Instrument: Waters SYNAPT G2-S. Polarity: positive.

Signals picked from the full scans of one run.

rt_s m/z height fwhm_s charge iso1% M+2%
370 1170.695 2.8e4 5 - - -
370 1181.633 2.0e4 4 - - -
370 1112.788 1.5e4 7 - - -
370 1170.017 1.1e4 4 - - -
371 1039.450 2.9e4 7 - - -
371 1037.071 8.4e3 5 - - -
373 1101.609 3.8e4 5 - - -
373 1097.380 2.3e4 9 - - -
373 1101.188 2.0e4 9 - - -
373 1039.671 1.6e4 9 - - -
373 1097.776 1.5e4 4 - - -
373 1110.649 1.5e4 8 - - -
374 985.648 2.6e4 5 - - -
374 1039.508 1.9e4 7 - - -
374 985.538 1.1e4 6 - - -
375 1169.943 3.5e4 4 - - -
375 1112.084 2.3e4 21 - - -
375 1169.514 1.6e4 4 - - -
375 1101.370 1.3e4 8 - - -
376 218.154 6.4e4 4 - - -
376 1097.669 2.1e4 8 - - -
376 1100.652 2.1e4 6 - - -
376 1100.420 9.7e3 9 - - -
377 1097.891 1.9e4 4 - - -
377 1097.778 1.3e4 4 - - -
379 1181.595 2.5e4 8 - - -
379 1177.412 9.6e3 9 - - -
380 1040.181 3.2e4 7 - - -
380 1040.626 8.8e3 4 - - -
382 984.749 3.5e4 7 - - -
383 1040.457 1.7e4 5 - - -
383 933.116 9.9e3 8 - - -
384 1039.519 2.0e4 7 - - -
384 1050.519 1.9e4 5 - - -
384 1170.388 1.8e4 7 - - -
384 1036.908 1.4e4 5 - - -
384 1039.351 1.3e4 8 - - -
384 1040.473 1.1e4 5 - - -
384 1166.262 1.1e4 8 - - -
384 1181.777 1.1e4 4 - - -
386 1169.510 1.9e4 6 - - -
386 1170.635 1.3e4 7 - - -
387 1101.549 2.8e4 6 - - -
387 1101.483 1.8e4 5 - - -
387 1101.321 1.4e4 5 - - -
387 1101.193 1.3e4 7 - - -
387 1169.133 1.2e4 12 1 81 -
387 1097.772 1.0e4 6 - - -
391 984.952 3.3e4 5 - - -
392 1166.396 1.7e4 7 - - -
392 1170.574 8.9e3 7 - - -
393 1166.128 2.3e4 7 - - -
393 1166.194 1.1e4 7 - - -
393 1169.195 9.6e3 6 - - -
393 1166.510 8.3e3 8 - - -
394 1036.624 1.6e4 5 - - -
394 1040.233 1.2e4 4 - - -
394 1036.687 1.1e4 5 3 120 -
394 1040.075 9.4e3 8 - - -
395 1170.446 2.8e4 6 - - -
395 1101.364 1.9e4 4 - - -
395 1097.729 1.4e4 4 - - -
395 1101.246 1.4e4 4 - - -
395 1101.484 1.3e4 4 - - -
395 1100.954 1.0e4 6 - - -
395 1101.647 1.0e4 3 - - -
395 1100.304 9.8e3 7 - - -
397 1181.639 8.5e3 8 - - -
402 1101.721 2.4e4 8 - - -
402 1101.303 1.4e4 8 - - -
405 382.258 1.3e4 5 - - -
406 1040.237 1.6e4 6 - - -
406 1036.897 1.1e4 7 - - -
406 1036.732 1.0e4 5 - - -
407 1040.135 8.4e3 8 3 126 -
412 1100.713 1.5e4 4 - - -
412 1100.481 1.0e4 4 1 55 -
412 1101.315 9.4e3 9 - - -
419 240.232 1.2e4 4 - - -
434 346.168 1.6e4 8 1 19 6
436 230.248 1.4e4 4 - - -
454 337.104 1.1e4 4 - - -
458 354.285 1.3e4 3 1 22 -
463 304.300 2.7e4 3 1 21 -
464 258.279 1.5e4 3 1 18 -
476 478.292 1.6e4 5 - - -
477 520.339 2.2e5 3 1 24 -
477 332.331 3.3e4 4 - - -
477 542.321 1.6e4 4 - - -
481 332.331 9.1e4 4 1 22 -
487 365.135 1.0e4 6 1 18 3
488 332.331 4.1e5 3 1 20 2
489 402.357 2.4e4 4 1 24 -
490 421.232 2.3e4 4 1 16 -
491 496.339 1.5e5 3 1 22 -
491 489.209 1.2e4 3 1 25 -
491 505.182 1.1e4 3 1 24 -
491 644.456 1.1e4 8 1 30 8
492 335.125 1.1e4 4 - - -
492 600.430 1.1e4 8 1 30 8
492 351.099 8.3e3 3 - - -
493 284.331 4.3e4 4 1 18 -
493 517.334 8.5e3 4 1 17 -
498 326.378 2.8e4 4 1 24 -
499 522.354 2.5e4 3 1 26 5
500 482.360 2.7e4 4 1 23 3
504 360.362 2.3e4 4 1 23 4
510 360.362 1.0e5 4 1 24 3
512 430.388 1.4e4 3 - - -
525 556.441 1.0e4 4 1 32 -
526 468.389 1.2e4 4 - - -
526 512.415 1.1e4 3 1 27 -
526 524.370 1.0e4 4 - - -
527 363.311 1.2e4 5 1 19 -
530 388.394 8.3e3 4 1 30 -
531 269.099 1.1e4 5 - - -
543 377.326 8.8e3 3 1 18 -
543 421.352 8.1e3 4 1 27 -
548 792.590 1.6e4 20 1 45 11
558 682.510 8.1e3 7 1 41 11
560 391.342 8.7e3 4 1 26 -
597 429.240 1.8e4 4 1 22 -
599 413.266 2.2e4 4 1 25 -
599 393.298 1.9e4 5 - - -
611 550.628 5.8e4 10 1 36 6
629 441.297 9.3e3 15 1 26 -
640 826.625 8.7e3 10 1 42 12
642 509.323 3.8e4 4 1 25 10
642 493.349 1.9e4 4 1 30 5
642 327.253 1.1e4 4 1 22 -
644 782.598 8.6e3 10 1 44 13
682 663.453 1.3e4 8 1 39 9
682 685.435 9.4e3 9 1 48 10
682 701.409 8.7e3 8 1 44 18
698 537.355 6.9e4 4 1 26 11
698 521.380 2.9e4 5 1 29 5
698 516.425 1.5e4 4 1 33 5
698 355.284 1.2e4 5 1 19 -
742 522.597 1.2e4 8 1 35 7
779 565.386 2.8e4 5 1 29 12
780 549.412 2.1e4 5 1 29 5
780 544.457 1.2e4 5 1 39 8
781 323.059 1.6e4 4 1 14 -
786 214.918 3.0e4 3 - - -
788 1039.510 1.6e4 7 - - -
788 1040.401 1.1e4 7 - - -
789 1040.299 2.9e4 7 - - -
789 1166.143 1.0e4 8 - - -
789 1101.606 9.8e3 7 - - -
789 1166.270 9.0e3 6 - - -
789 1100.544 8.7e3 6 - - -
789 1100.604 8.3e3 7 - - -
789 1100.668 8.2e3 6 1 76 -
790 1170.331 5.6e4 5 - - -
790 1169.138 5.0e4 5 1 16 -
790 1040.455 4.0e4 7 - - -
790 1036.801 3.6e4 7 - - -
790 1040.236 2.6e4 6 - - -
790 1166.009 2.3e4 7 - - -
790 1170.209 2.2e4 5 - - -
790 1170.394 2.0e4 5 - - -
790 1170.076 2.0e4 6 - - -
790 1181.714 1.7e4 6 - - -
790 1170.524 1.6e4 5 - - -
790 1039.232 1.1e4 8 - - -
790 1101.546 1.0e4 7 - - -
790 1170.455 9.7e3 6 - - -
790 1100.367 8.3e3 6 - - -
792 1097.717 5.0e4 5 - - -
792 1036.681 3.1e4 5 3 99 -
792 1101.365 3.0e4 5 - - -
792 985.597 2.9e4 6 - - -
792 1097.551 2.7e4 5 - - -
792 1039.586 2.6e4 7 - - -
792 1100.654 2.6e4 6 1 24 -
792 982.174 2.4e4 6 - - -
792 1100.195 2.3e4 7 1 67 -
792 1040.353 2.2e4 7 - - -
792 1100.912 2.2e4 6 1 19 -
792 1039.672 2.2e4 5 2 89 -
792 1039.297 2.2e4 5 3 164 -
792 1097.892 2.1e4 5 - - -
792 1112.431 2.0e4 4 - - -
792 1036.904 2.0e4 8 - - -
792 1100.837 2.0e4 5 1 22 -
792 1100.430 1.8e4 5 1 56 -
792 1036.610 1.8e4 8 3 254 -
792 1112.202 1.8e4 5 - - -
792 1097.961 1.6e4 6 - - -
792 985.374 1.4e4 7 3 153 -
792 1101.723 1.3e4 7 - - -
792 1040.626 1.3e4 7 - - -
792 1099.960 9.6e3 6 1 36 -
793 1036.739 3.3e4 5 - - -
793 1040.572 2.0e4 7 - - -
793 1036.635 1.3e4 9 - - -
794 1170.572 1.8e4 8 - - -
795 113.964 1.2e4 11 - - -
